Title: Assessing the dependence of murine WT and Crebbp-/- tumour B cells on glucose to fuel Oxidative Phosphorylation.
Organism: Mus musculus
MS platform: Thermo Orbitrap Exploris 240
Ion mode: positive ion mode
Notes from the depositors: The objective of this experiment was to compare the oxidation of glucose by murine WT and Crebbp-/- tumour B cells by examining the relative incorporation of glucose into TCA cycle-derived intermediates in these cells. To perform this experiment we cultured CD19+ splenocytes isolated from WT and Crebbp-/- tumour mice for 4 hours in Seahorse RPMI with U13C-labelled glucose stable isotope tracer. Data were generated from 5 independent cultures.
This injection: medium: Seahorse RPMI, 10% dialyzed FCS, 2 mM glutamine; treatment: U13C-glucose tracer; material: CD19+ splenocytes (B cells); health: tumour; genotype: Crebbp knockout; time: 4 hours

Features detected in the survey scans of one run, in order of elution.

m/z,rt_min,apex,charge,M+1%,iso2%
175.133,16.58,5.5e4,-,-,-
215.094,16.60,1.7e5,-,-,-
172.133,16.60,7.2e4,-,-,-
289.139,16.61,5.9e4,-,-,-
258.153,16.61,5.4e4,-,-,-
206.102,16.61,4.8e4,-,-,-
143.040,16.63,5.3e4,-,-,-
301.147,16.65,1.2e5,-,-,-
117.102,16.65,6.0e4,-,-,-
511.733,16.66,2.7e5,-,-,-
600.284,16.66,2.0e5,-,-,-
122.006,16.66,1.2e5,-,-,-
388.197,16.66,5.6e4,-,-,-
101.079,16.68,4.5e5,1,5,-
503.230,16.68,8.4e4,2,42,-
427.154,16.68,5.4e4,-,-,-
220.920,16.70,7.7e4,-,-,-
97.991,16.71,3.8e5,-,-,-
397.184,16.71,3.7e5,2,43,-
406.691,16.71,3.4e5,-,-,-
405.200,16.71,2.8e5,-,-,-
658.248,16.71,6.3e4,-,-,-
447.161,16.73,9.2e4,-,-,-
125.071,16.73,8.4e4,-,-,-
215.094,16.75,1.9e5,-,-,-
212.138,16.76,7.0e4,-,-,-
212.115,16.76,5.8e4,-,-,-
657.256,16.78,1.1e5,-,-,-
175.133,16.78,5.6e4,-,-,-
208.133,16.78,4.7e4,-,-,-
199.108,16.79,5.2e4,-,-,-
124.041,16.81,5.3e4,-,-,-
102.055,16.83,4.9e5,-,-,-
446.169,16.84,1.6e5,-,-,-
235.080,16.86,3.8e5,-,-,-
323.175,16.86,1.1e5,-,-,-
273.960,16.86,9.2e4,-,-,-
96.957,16.89,1.6e5,-,-,-
374.904,16.89,6.5e4,-,-,-
212.088,16.93,4.1e5,-,-,-
123.040,16.93,3.6e5,-,-,-
407.187,16.93,5.6e4,-,-,-
102.055,16.94,4.6e5,-,-,-
274.994,16.96,5.3e4,-,-,-
194.118,17.02,1.0e6,-,-,-
186.124,17.02,4.1e5,-,-,-
236.073,17.02,2.3e5,-,-,-
100.077,17.02,1.4e5,-,-,-
114.066,17.04,4.7e4,-,-,-
212.100,17.06,4.9e5,-,-,-
212.139,17.06,9.2e4,-,-,-
97.991,17.09,4.3e5,-,-,-
601.287,17.09,6.4e4,-,-,-
102.055,17.10,4.7e5,1,6,-
407.193,17.10,1.1e5,-,-,-
212.077,17.10,6.2e4,-,-,-
217.950,17.10,5.8e4,-,-,-
100.039,17.10,5.2e4,-,-,-
291.127,17.10,4.7e4,-,-,-
118.086,17.12,6.3e5,-,-,-
608.272,17.12,4.8e4,-,-,-
218.984,17.15,6.0e4,-,-,-
252.049,17.15,5.6e4,-,-,-
194.118,17.17,1.0e6,-,-,-
102.055,17.19,4.9e5,-,-,-
406.203,17.20,7.6e4,-,-,-
380.174,17.20,5.0e4,-,-,-
175.133,17.20,4.6e4,-,-,-
212.089,17.22,4.4e5,-,-,-
216.066,17.24,8.6e4,-,-,-
97.991,17.25,4.2e5,-,-,-
264.159,17.25,4.8e4,-,-,-
114.055,17.27,5.7e4,-,-,-
112.076,17.27,4.7e4,-,-,-
315.159,17.28,2.0e5,-,-,-
85.076,17.28,6.5e4,-,-,-
236.081,17.28,5.1e4,-,-,-
252.049,17.28,4.8e4,-,-,-
194.118,17.30,1.0e6,-,-,-
123.040,17.30,3.8e5,-,-,-
118.086,17.32,5.9e5,1,10,-
102.055,17.32,5.1e5,-,-,-
502.728,17.32,1.7e5,-,-,-
424.187,17.32,1.2e5,-,-,-
270.148,17.33,5.7e4,-,-,-
394.190,17.33,5.1e4,-,-,-
101.079,17.35,4.3e5,-,-,-
119.070,17.35,7.5e4,-,-,-
97.991,17.38,4.2e5,-,-,-
197.017,17.38,8.7e4,-,-,-
102.055,17.40,5.4e5,-,-,-
212.106,17.40,1.5e5,-,-,-
118.086,17.42,5.4e5,-,-,-
96.957,17.42,1.7e5,-,-,-
351.938,17.42,6.3e4,-,-,-
423.183,17.43,7.9e5,-,-,-
123.040,17.43,4.1e5,-,-,-
186.124,17.43,4.1e5,-,-,-
98.071,17.43,1.0e5,-,-,-
578.274,17.43,7.2e4,-,-,-
